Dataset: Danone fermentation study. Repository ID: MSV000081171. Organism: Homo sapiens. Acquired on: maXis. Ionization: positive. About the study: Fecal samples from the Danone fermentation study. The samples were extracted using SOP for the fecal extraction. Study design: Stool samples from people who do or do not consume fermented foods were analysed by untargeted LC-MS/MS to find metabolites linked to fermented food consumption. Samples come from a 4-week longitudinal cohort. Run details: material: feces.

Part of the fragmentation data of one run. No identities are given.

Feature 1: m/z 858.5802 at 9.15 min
99.0812=40, 158.9637=51, 175.1297=48, 226.9530=57, 273.1656=39, 389.2566=54, 447.2922=36, 563.3698=45, 621.4265=49, 679.4568=40, 737.4956=52, 785.5266=37, 835.5792=90, 836.0767=122, 853.5941=40, 856.1095=43, 856.6383=50, 858.5777=999

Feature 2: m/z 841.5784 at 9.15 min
87.0442=319, 226.9517=284, 229.1408=116, 762.5192=77, 768.5319=102, 791.5368=102, 792.0326=104, 792.5440=64, 798.0541=153, 820.5575=943, 821.0586=752, 821.5491=283, 822.0513=174, 822.5561=76, 822.9045=100, 838.0801=89, 839.9286=88, 841.5822=999

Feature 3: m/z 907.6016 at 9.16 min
226.9505=127, 872.5868=81, 873.0975=60, 873.6030=846, 874.1082=999, 874.6095=408, 875.1041=180, 875.6136=69, 903.1304=52

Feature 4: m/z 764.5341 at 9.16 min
101.0707=111, 107.9643=38, 158.9651=75, 184.8882=79, 216.9249=83, 226.9095=44, 226.9513=209, 267.1852=45, 346.7959=39, 352.8013=110, 430.9098=57, 601.4719=35, 679.4727=46, 727.4686=47, 748.5063=57, 761.4597=44, 762.5096=107, 764.5269=999

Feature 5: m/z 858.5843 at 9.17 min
101.0975=47, 175.1315=59, 216.9176=36, 226.9514=97, 233.1803=39, 244.1664=63, 273.1875=45, 302.2099=51, 505.3445=68, 563.3772=50, 737.5035=35, 835.5797=45, 836.0808=47, 853.5848=40, 855.6545=61, 856.1021=89, 856.6061=80, 858.5814=999

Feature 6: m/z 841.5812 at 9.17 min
87.0436=481, 158.9638=191, 226.9513=178, 287.6897=109, 429.2973=78, 591.3723=142, 791.5424=172, 792.0333=142, 798.0599=89, 820.5508=681, 821.0524=666, 821.5439=269, 822.0748=132, 822.5681=115, 838.0653=110, 838.5935=91, 839.9324=151, 841.5859=999

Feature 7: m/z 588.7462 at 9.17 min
81.0301=363, 101.0931=327, 117.0895=440, 184.8873=476, 186.1223=999, 206.1389=464, 233.1778=333, 247.8281=797, 320.8591=345, 364.2370=410, 380.2440=482, 409.2585=410, 447.2904=523, 505.3397=844, 532.2065=333, 563.3747=636, 583.3929=327, 584.8625=333

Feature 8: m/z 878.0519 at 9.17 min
873.6037=365, 874.1056=999, 874.6077=774, 875.1096=333, 875.6135=115

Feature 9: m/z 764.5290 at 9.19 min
101.0741=55, 101.0966=41, 177.1164=30, 216.9214=41, 226.9511=70, 284.8145=28, 305.8720=43, 362.9251=34, 430.9095=53, 467.2970=32, 661.4448=29, 727.9894=43, 757.2148=31, 762.1867=41, 762.5153=137, 762.8806=68, 763.0192=165, 764.5262=999

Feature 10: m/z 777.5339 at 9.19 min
186.8809=41, 226.9492=101, 233.1129=44, 252.8722=41, 268.9586=41, 336.9350=63, 337.1065=44, 463.8837=59, 522.7786=40, 573.8688=43, 608.9100=45, 696.2531=45, 698.4373=42, 773.9012=42, 774.5518=67, 775.0504=67, 775.5602=60, 777.5351=999

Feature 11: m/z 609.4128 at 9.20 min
80.9543=53, 87.0442=119, 90.9768=119, 117.0907=74, 190.0422=46, 200.9501=63, 226.9508=67, 234.9264=56, 364.7317=53, 472.8821=46, 479.9956=75, 535.3264=51, 583.6079=61, 590.0626=175, 590.4047=120, 605.1669=66, 607.4654=53, 609.4146=999

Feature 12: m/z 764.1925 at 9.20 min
99.0801=39, 101.0672=58, 117.0907=40, 158.9627=68, 184.8888=37, 226.9487=71, 362.9275=63, 430.9099=45, 438.2870=46, 718.4635=38, 733.9941=40, 739.5070=71, 742.5143=32, 749.1913=47, 760.5293=35, 762.1957=58, 762.5181=381, 764.1906=999

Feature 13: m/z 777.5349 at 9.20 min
90.9784=35, 157.1288=37, 177.1146=38, 200.9509=38, 226.9492=64, 235.1582=48, 242.9327=38, 378.8203=35, 438.0037=40, 472.9244=37, 487.3209=37, 654.8497=38, 762.1130=35, 773.8602=41, 774.1905=40, 774.5442=62, 775.5494=41, 777.5400=999

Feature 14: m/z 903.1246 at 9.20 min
158.9614=42, 226.9513=284, 313.1948=36, 337.0794=34, 362.9238=105, 430.9140=54, 587.5816=59, 873.1013=33, 873.6026=217, 874.1142=169, 874.6130=87, 895.3801=34, 898.9461=65, 899.6437=34, 900.1567=39, 901.1188=37, 901.6063=136, 903.1257=999

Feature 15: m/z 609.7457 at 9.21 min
81.0300=47, 149.0979=30, 184.8949=25, 200.9532=56, 226.9456=43, 228.8225=26, 336.9255=45, 337.1029=31, 383.2701=24, 404.9200=32, 473.8312=40, 475.8020=28, 542.9686=39, 590.0700=104, 590.4063=93, 590.7440=48, 608.0861=67, 609.7479=999

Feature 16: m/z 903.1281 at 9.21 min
158.9645=51, 184.8879=54, 226.9501=87, 337.1101=32, 430.9130=60, 566.8824=63, 567.8920=34, 588.5426=57, 873.0919=47, 873.5957=192, 874.1037=133, 874.5983=91, 899.2731=59, 900.1514=87, 900.6446=95, 900.8553=39, 901.6189=200, 903.1239=999

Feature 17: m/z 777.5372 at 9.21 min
81.0336=29, 87.0428=39, 115.0744=31, 226.9568=33, 264.1771=26, 320.8623=36, 429.2820=34, 472.9061=52, 540.8875=38, 591.3644=27, 610.9189=28, 757.0252=37, 773.8619=30, 774.5450=40, 775.0513=33, 775.5643=64, 775.9396=27, 777.5372=999

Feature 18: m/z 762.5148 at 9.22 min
90.9774=182, 99.0815=67, 101.0739=123, 117.0896=71, 157.1159=68, 158.9627=67, 226.9512=136, 293.2029=94, 430.9100=92, 530.8610=68, 679.4560=82, 727.4591=88, 737.5022=88, 740.5107=159, 760.0215=203, 760.5384=141, 760.7783=86, 762.5106=999

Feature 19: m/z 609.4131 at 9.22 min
81.0296=26, 181.9187=17, 215.1496=23, 216.9205=14, 226.9506=16, 247.8409=16, 267.1783=30, 273.1848=13, 336.9304=30, 337.1013=19, 389.2418=15, 404.9155=22, 590.0640=42, 604.4688=14, 606.3851=15, 609.4152=999

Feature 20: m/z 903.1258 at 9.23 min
158.9626=18, 186.1260=19, 226.9517=93, 294.9394=17, 430.9083=22, 566.8828=21, 588.5575=18, 873.6031=102, 874.1028=33, 874.6135=45, 899.2688=18, 899.6097=20, 899.9542=29, 900.1293=53, 900.6379=54, 901.1423=49, 901.6092=130, 903.1268=999

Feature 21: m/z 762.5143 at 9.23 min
99.0797=27, 157.1256=75, 158.9626=30, 200.9505=27, 226.9512=85, 294.9310=43, 352.8013=53, 352.8891=25, 524.8199=27, 710.9949=34, 718.4975=26, 739.4786=38, 739.5247=30, 740.0211=47, 760.0432=118, 760.5333=61, 760.6688=27, 762.5121=999

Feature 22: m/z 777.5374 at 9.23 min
158.9682=22, 175.8927=28, 184.8901=45, 226.9476=46, 252.8766=38, 322.2224=19, 336.9301=24, 337.1088=19, 654.8542=20, 673.1377=21, 719.2971=21, 756.5251=21, 757.5044=28, 765.3800=23, 773.5081=37, 775.0534=35, 775.5604=50, 777.5383=999

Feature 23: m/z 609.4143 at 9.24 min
87.0435=15, 115.0744=11, 117.0915=28, 157.0980=10, 175.1314=13, 244.1679=13, 267.1797=15, 273.1838=13, 302.2089=13, 325.8878=12, 329.1971=10, 467.3248=13, 583.1655=10, 589.9860=9, 590.0636=19, 590.3969=12, 604.4407=9, 609.4133=999

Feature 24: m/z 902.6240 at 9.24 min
226.9550=44, 313.2068=13, 362.9316=11, 430.9182=12, 505.3351=12, 566.8982=15, 587.5509=27, 680.4593=11, 873.6116=21, 874.6153=13, 899.1592=21, 899.2656=12, 899.6317=18, 900.1499=40, 900.2952=13, 900.4137=11, 900.6429=43, 902.6249=999

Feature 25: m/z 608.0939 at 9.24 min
81.0314=527, 87.0427=362, 117.0926=999, 175.1309=488, 184.8939=566, 200.9526=307, 234.1761=315, 273.1861=590, 287.1900=433, 467.3136=338, 524.8738=307, 540.9026=417, 561.3578=315, 567.2960=362, 604.3892=299, 604.7303=291, 605.3724=496, 605.4369=448

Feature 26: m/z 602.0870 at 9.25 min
81.0308=333, 90.9744=251, 158.9601=520, 184.8923=198, 186.1231=333, 215.1463=180, 226.9488=999, 227.9513=202, 228.8160=161, 247.8301=150, 331.7188=213, 337.1068=187, 352.8043=153, 362.9254=483, 430.9156=206, 554.3783=153, 599.3979=195, 600.0627=213

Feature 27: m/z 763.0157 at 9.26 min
101.0704=58, 115.0758=37, 157.1238=69, 226.9552=43, 264.1784=51, 295.1932=61, 362.9286=42, 430.9153=43, 710.9894=40, 727.4713=55, 727.9799=49, 739.5107=101, 739.9999=40, 741.5164=42, 741.9861=40, 760.0447=69, 760.5364=113, 763.0143=999

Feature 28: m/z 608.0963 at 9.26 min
81.0290=999, 139.0726=833, 175.1370=791, 186.1290=791, 200.9515=888, 286.8645=860, 325.2206=736, 389.2523=846, 404.9119=846, 429.2909=888, 438.2822=958, 447.3004=902, 503.3178=833, 525.3448=777, 563.3829=763, 604.3940=805, 605.4287=846, 606.4208=791

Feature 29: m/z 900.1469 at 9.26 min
117.0900=171, 158.9648=321, 226.9500=524, 255.1568=177, 331.2112=159, 447.2986=250, 505.3360=215, 563.3771=442, 587.5466=224, 621.4217=339, 679.4572=277, 737.5079=174, 795.5376=295, 814.5378=250, 865.5617=162, 896.5854=162, 898.6376=242, 900.1477=999

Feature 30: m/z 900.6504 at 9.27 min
117.0915=140, 226.9512=351, 331.2235=137, 371.2418=165, 389.2500=188, 430.9080=135, 447.2922=348, 505.3412=277, 563.3823=127, 621.4161=127, 622.4366=165, 679.4565=154, 737.5041=129, 795.5333=237, 815.5423=152, 872.5848=243, 897.6686=150, 900.6453=999

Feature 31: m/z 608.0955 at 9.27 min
81.0315=451, 99.0794=384, 117.0896=999, 186.1234=518, 244.1663=615, 255.1596=420, 267.1740=414, 305.8740=378, 313.2009=493, 331.2228=481, 438.3050=390, 447.2928=682, 467.3198=432, 505.3304=688, 564.3774=378, 605.3842=451, 605.4142=664, 606.4268=366

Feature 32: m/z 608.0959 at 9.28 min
117.0919=811, 215.1526=335, 244.1636=280, 247.8324=308, 267.1775=999, 267.8386=339, 273.1878=270, 325.2239=263, 389.2623=294, 409.2665=250, 438.2852=263, 447.2910=513, 467.3108=260, 503.3016=253, 505.3334=277, 605.4003=476, 605.5002=263, 606.3900=250

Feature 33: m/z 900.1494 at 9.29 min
157.1017=94, 175.1303=110, 226.9495=306, 352.8088=105, 389.2523=192, 390.2541=99, 447.2903=120, 563.3647=227, 621.4210=99, 679.4613=169, 680.4663=114, 737.5060=169, 814.5289=123, 853.5842=175, 872.5649=106, 872.5923=119, 896.5940=164, 900.1501=999

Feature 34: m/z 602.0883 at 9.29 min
99.0821=217, 158.9628=417, 186.1238=256, 200.9483=203, 215.1480=279, 226.9512=999, 247.8307=223, 273.1872=223, 380.2430=229, 389.2488=276, 409.2740=259, 438.2930=300, 447.2873=206, 496.3303=220, 598.7141=279, 599.3890=623, 599.7341=911, 600.0729=594

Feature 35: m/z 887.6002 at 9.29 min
99.0817=45, 117.0917=81, 157.1029=49, 157.1211=51, 175.1357=41, 215.1414=57, 226.9521=109, 273.1879=79, 331.2217=42, 505.3389=41, 563.3696=61, 853.5798=62, 864.5815=63, 865.1001=57, 883.5959=41, 885.1251=86, 885.6091=81, 887.6036=999

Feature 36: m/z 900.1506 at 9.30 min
87.0436=159, 226.9506=213, 352.8000=154, 362.9304=122, 447.2887=231, 505.3330=125, 506.3397=180, 563.3715=325, 621.4177=251, 679.4593=254, 737.5006=283, 795.5503=289, 841.9125=127, 853.5859=219, 872.5883=184, 896.7652=121, 897.6656=124, 900.1516=999

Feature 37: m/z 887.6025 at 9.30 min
117.0918=80, 158.9599=39, 175.1305=84, 186.1249=72, 226.9544=91, 244.1645=60, 273.1803=45, 331.2250=39, 505.3355=101, 679.4704=49, 795.5499=38, 864.6075=51, 865.0874=77, 865.6276=41, 884.1122=51, 885.1171=72, 885.5958=55, 887.6035=999

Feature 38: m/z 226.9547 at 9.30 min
90.9768=999, 108.9837=58, 158.9654=267

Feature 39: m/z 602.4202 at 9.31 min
81.0320=610, 90.9772=353, 117.0882=508, 158.9642=495, 175.1316=336, 215.1413=471, 226.9489=999, 228.8183=310, 247.8287=518, 248.1612=373, 273.1903=386, 389.2473=303, 438.2935=270, 447.2949=399, 496.3426=356, 599.3967=759, 599.7319=656, 600.0690=346

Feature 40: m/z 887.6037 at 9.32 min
87.0451=54, 115.0761=75, 215.1432=56, 226.9521=121, 244.1717=135, 302.2094=75, 389.2484=54, 621.4234=79, 679.4554=44, 737.5051=47, 738.5318=45, 795.5442=47, 854.5999=53, 864.5966=147, 865.6037=44, 884.6299=61, 885.6113=48, 887.6022=999

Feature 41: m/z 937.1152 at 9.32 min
226.9527=152, 362.9303=54, 430.9127=63, 901.6133=90, 902.1245=56, 902.6266=999, 903.1276=858, 903.6274=421, 904.1251=139, 904.6323=89

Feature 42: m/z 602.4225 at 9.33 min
81.0330=198, 117.0885=284, 226.9510=571, 233.1800=250, 244.1697=184, 247.8318=428, 267.1798=225, 302.2090=175, 389.2504=396, 438.2890=184, 438.7864=191, 447.2896=284, 467.3094=271, 563.3671=198, 599.3990=999, 599.7343=872, 600.0625=300, 600.3927=230

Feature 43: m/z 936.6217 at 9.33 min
158.9619=42, 226.9530=163, 430.9129=63, 901.6155=54, 902.6261=999, 903.0502=87, 903.1249=998, 903.6268=498, 904.1239=244, 904.6346=119, 905.6494=45, 933.1569=43, 936.6185=57

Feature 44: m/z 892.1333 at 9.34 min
99.0801=139, 117.0916=167, 226.9500=167, 244.1655=274, 302.2090=129, 331.2234=171, 447.2967=150, 505.3391=134, 563.3873=147, 621.4168=159, 680.4582=128, 853.5899=122, 865.0877=135, 887.5969=313, 888.0980=999, 888.6039=803, 889.1095=222, 889.6018=128

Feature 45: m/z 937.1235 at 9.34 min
226.9500=170, 362.9264=59, 430.9126=68, 497.3567=40, 901.6182=44, 902.6284=999, 903.1260=790, 903.6292=494, 904.1262=209, 904.6288=71, 937.1346=49

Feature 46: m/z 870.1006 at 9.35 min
87.0441=255, 158.9648=137, 203.1270=168, 226.9525=838, 341.1934=121, 362.9250=112, 430.9154=151, 566.8892=139, 820.5618=239, 826.5594=141, 827.0723=139, 849.5724=999, 850.0771=844, 850.5717=276, 866.0900=141, 867.0037=125, 867.5701=151, 870.1003=842

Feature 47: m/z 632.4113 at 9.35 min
90.9771=81, 158.9619=126, 226.9536=710, 230.9824=65, 294.9398=54, 362.9298=102, 430.9147=138, 609.0743=117, 609.4171=999, 609.6597=72, 609.7455=773, 610.0808=662, 610.4175=267, 610.7554=76, 628.7742=154, 629.0960=97, 629.4302=201, 632.4088=59

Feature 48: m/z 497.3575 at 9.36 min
90.9768=465, 101.0696=102, 133.0232=296, 158.9615=541, 226.9187=54, 226.9498=999, 294.9325=74, 326.8795=60, 362.9246=204, 409.3066=86, 430.9095=80, 440.0318=52, 494.3326=57, 494.5635=162, 494.8766=64, 495.3023=128, 495.5083=54, 497.3560=894

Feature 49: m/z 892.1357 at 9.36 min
117.0937=126, 175.1304=119, 215.1464=109, 226.9504=130, 244.1638=167, 273.1887=149, 302.2078=169, 389.2581=152, 621.4152=154, 679.4568=112, 737.4988=113, 865.0970=110, 865.6076=136, 887.6051=244, 888.0998=999, 888.6057=789, 889.1093=420, 889.6438=173

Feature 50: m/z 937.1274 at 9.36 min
158.9624=75, 226.9505=216, 320.8583=43, 362.9185=51, 430.9111=48, 497.3548=43, 902.1406=42, 902.6252=999, 903.0519=46, 903.1226=773, 903.4156=48, 903.6277=462, 904.1284=226, 904.6389=78, 932.6550=50, 933.1663=57

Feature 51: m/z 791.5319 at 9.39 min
90.9766=31, 226.9488=188, 420.8912=46, 488.8644=33, 592.8122=29, 659.4136=37, 739.5179=54, 747.5189=36, 757.0004=32, 764.8535=66, 768.5394=93, 768.9904=31, 787.5483=37, 788.8745=34, 789.0469=75, 789.5548=67, 790.0270=30, 791.5322=999

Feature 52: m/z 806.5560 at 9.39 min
158.9649=120, 200.9548=49, 216.9241=50, 226.9508=405, 318.0317=51, 362.9294=94, 365.1346=59, 370.8989=49, 430.9236=57, 498.8979=67, 499.3408=52, 698.4739=59, 782.8536=70, 783.5312=81, 785.5399=107, 802.6157=84, 804.5933=90, 806.5533=999

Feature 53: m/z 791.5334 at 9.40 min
200.9527=49, 216.9252=70, 226.9491=105, 284.8150=48, 311.1849=33, 447.8972=36, 556.7620=34, 556.8580=61, 624.8526=34, 747.5012=37, 756.4976=47, 764.8698=52, 765.1958=65, 768.5312=97, 769.0299=52, 789.0544=85, 789.5609=85, 791.5332=999

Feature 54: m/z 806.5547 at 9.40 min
87.0430=40, 157.1173=28, 158.9646=83, 200.9518=29, 226.9514=141, 430.9140=56, 502.9741=34, 727.1445=28, 759.5203=32, 764.8807=37, 783.2070=54, 802.5212=27, 802.6140=43, 803.5673=28, 803.6152=46, 804.0488=28, 804.5768=66, 806.5530=999

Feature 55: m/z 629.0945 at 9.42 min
99.0825=16, 158.9606=37, 226.9532=116, 247.8314=19, 267.1743=22, 290.9753=16, 353.8048=20, 389.2554=17, 409.7690=17, 422.8813=20, 503.3205=16, 563.3835=17, 609.4091=57, 609.7554=88, 610.0878=28, 622.1196=19, 627.4130=18, 629.0934=999

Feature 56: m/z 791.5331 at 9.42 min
90.9792=39, 158.9625=60, 216.9232=98, 226.9516=130, 235.1603=36, 284.8150=33, 293.1981=39, 320.8653=33, 355.1548=43, 556.8505=41, 747.4822=39, 764.8682=68, 768.5422=98, 770.5063=39, 787.5359=54, 789.0444=63, 789.5579=81, 791.5335=999

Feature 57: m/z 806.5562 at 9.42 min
158.9629=59, 175.0430=39, 216.9225=74, 226.8718=44, 226.9508=216, 243.9451=54, 322.2359=38, 430.9100=74, 499.9131=43, 782.8479=45, 783.1947=45, 783.5284=57, 784.1718=45, 802.6078=45, 802.8464=49, 804.0739=63, 804.5837=81, 806.5546=999

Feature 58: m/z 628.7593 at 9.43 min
90.9760=33, 117.0920=34, 158.9633=34, 215.1425=30, 226.9507=104, 228.8188=16, 233.1723=17, 247.8291=28, 267.1803=14, 294.9384=21, 505.3424=22, 563.3828=13, 575.9596=14, 609.4080=30, 609.7459=53, 610.0842=39, 625.4044=18, 628.7608=999

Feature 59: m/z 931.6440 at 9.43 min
117.0915=18, 158.9653=32, 216.9220=26, 226.9501=81, 320.8718=26, 362.9248=25, 430.9064=22, 587.5337=19, 864.7589=18, 878.6041=24, 901.5501=20, 901.6089=49, 902.0964=37, 902.6351=84, 903.1169=35, 929.1758=35, 929.6758=56, 931.6447=999

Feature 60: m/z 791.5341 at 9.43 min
157.1225=87, 216.9194=53, 226.9500=53, 252.8828=41, 264.1737=26, 557.7783=30, 704.4857=28, 740.0096=30, 747.4972=28, 764.5554=56, 765.1931=54, 765.5421=35, 768.5284=106, 769.5372=27, 788.8937=27, 789.0574=25, 789.5510=111, 791.5323=999

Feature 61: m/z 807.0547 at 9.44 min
158.9645=40, 200.9519=44, 226.9510=227, 237.9952=39, 268.9643=49, 362.9164=80, 462.8556=43, 544.3640=36, 765.2068=40, 782.8561=45, 783.1838=105, 783.5247=40, 803.1818=35, 804.0707=71, 804.5860=88, 805.1060=40, 805.5252=143, 807.0594=999

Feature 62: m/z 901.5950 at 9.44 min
87.0432=31, 226.9502=83, 362.9285=20, 430.9116=36, 737.4971=17, 841.9184=21, 849.5756=15, 850.5809=15, 856.0859=16, 878.5991=52, 879.1005=52, 879.5872=16, 880.1077=16, 899.1182=90, 899.2811=16, 899.6192=97, 899.9387=17, 901.6000=999

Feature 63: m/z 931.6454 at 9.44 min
175.1335=18, 184.8894=22, 213.1080=13, 226.9514=41, 284.8152=16, 445.2759=14, 737.5021=17, 878.5984=21, 901.5974=57, 902.1016=73, 902.6136=35, 902.6677=15, 903.0911=31, 903.1378=14, 929.1664=59, 929.6214=14, 929.6773=37, 931.6450=999

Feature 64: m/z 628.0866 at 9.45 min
81.0279=159, 90.9745=112, 117.0923=171, 158.9601=162, 175.1344=100, 215.1513=171, 226.9502=125, 247.8295=124, 273.1796=87, 325.2138=78, 352.7956=78, 389.2530=87, 467.3088=85, 561.3661=113, 609.0906=88, 621.4321=82, 625.0561=88, 628.0869=999

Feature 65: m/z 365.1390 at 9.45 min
90.9762=147, 133.0894=12, 158.9629=145, 159.9680=10, 161.0204=8, 162.9966=23, 163.0723=9, 184.8825=8, 226.9480=113, 227.1041=7, 227.9523=15, 252.8795=8, 257.8626=9, 275.0951=6, 362.2276=13, 363.1697=12, 363.2362=16, 365.1354=999

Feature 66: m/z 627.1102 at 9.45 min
90.9766=548, 117.0912=495, 158.9646=749, 175.1329=235, 186.1168=372, 197.1142=250, 215.1455=367, 226.9500=999, 227.1325=235, 247.8238=299, 325.2153=392, 350.2151=255, 420.7930=255, 608.7267=264, 609.4554=230, 621.4233=245, 625.3188=250, 625.4514=230

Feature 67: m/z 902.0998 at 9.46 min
87.0438=28, 158.9644=16, 226.9513=71, 430.9088=20, 498.8942=16, 566.8873=15, 850.0737=14, 878.5959=59, 879.0968=84, 879.6005=32, 880.0933=20, 898.9584=18, 899.1178=110, 899.2766=34, 899.6190=116, 899.9470=23, 900.1236=50, 902.1012=999

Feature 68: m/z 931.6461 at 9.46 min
117.0923=12, 158.9605=16, 226.9500=29, 296.9873=10, 362.9296=16, 505.3380=13, 563.3724=11, 621.4219=10, 679.4704=23, 901.6016=70, 901.8732=10, 902.1016=47, 902.5977=29, 903.1161=23, 928.6577=12, 929.1719=31, 929.6685=56, 931.6454=999

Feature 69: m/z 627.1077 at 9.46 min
99.0778=330, 175.1342=299, 186.1241=709, 226.9521=999, 244.1664=370, 247.8302=428, 273.1860=330, 305.8801=290, 352.8981=437, 371.2380=250, 389.2489=558, 438.2892=272, 447.2854=299, 503.3334=259, 505.3240=299, 603.4256=277, 614.1186=254, 623.4271=259

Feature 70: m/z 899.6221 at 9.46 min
87.0428=445, 117.0935=102, 158.9640=215, 226.9480=413, 252.8767=112, 430.9163=204, 566.8881=129, 760.5879=102, 815.0400=100, 836.7657=123, 841.5873=176, 849.5742=229, 850.0801=221, 878.5939=999, 879.0922=838, 879.6009=623, 896.6196=145, 899.6296=811

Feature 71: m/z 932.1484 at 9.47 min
158.9655=9, 184.8901=8, 226.9497=18, 621.4209=8, 679.4675=8, 795.5334=8, 853.5784=7, 901.6021=49, 902.1010=54, 902.6052=35, 903.1234=11, 928.6520=10, 929.1714=55, 929.6707=52, 929.8109=8, 930.1641=32, 930.6360=120, 932.1479=999

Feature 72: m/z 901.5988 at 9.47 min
87.0453=29, 158.9650=14, 226.9514=52, 255.1590=9, 849.5778=20, 850.0677=9, 850.5756=10, 872.6014=15, 878.5939=91, 879.0987=94, 879.5962=34, 880.1052=21, 880.5870=13, 898.9484=9, 899.1255=59, 899.2740=9, 899.6227=84, 901.6000=999

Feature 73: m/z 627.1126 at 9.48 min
90.9779=385, 99.0798=429, 117.0902=623, 158.9626=380, 175.1337=570, 184.8869=367, 215.1457=544, 226.9523=999, 255.1571=416, 273.1840=314, 302.2068=371, 325.2184=270, 352.8978=464, 438.2867=601, 447.2957=672, 563.3785=561, 619.3999=283, 621.4127=314

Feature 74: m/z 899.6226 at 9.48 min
87.0440=396, 158.9644=146, 226.9504=408, 362.9235=148, 371.2412=111, 430.9137=132, 587.5425=130, 841.9152=155, 842.2513=129, 849.5703=127, 850.0853=135, 850.5810=108, 855.5948=139, 878.5995=935, 879.0991=999, 879.6002=436, 880.1024=162, 899.6212=636
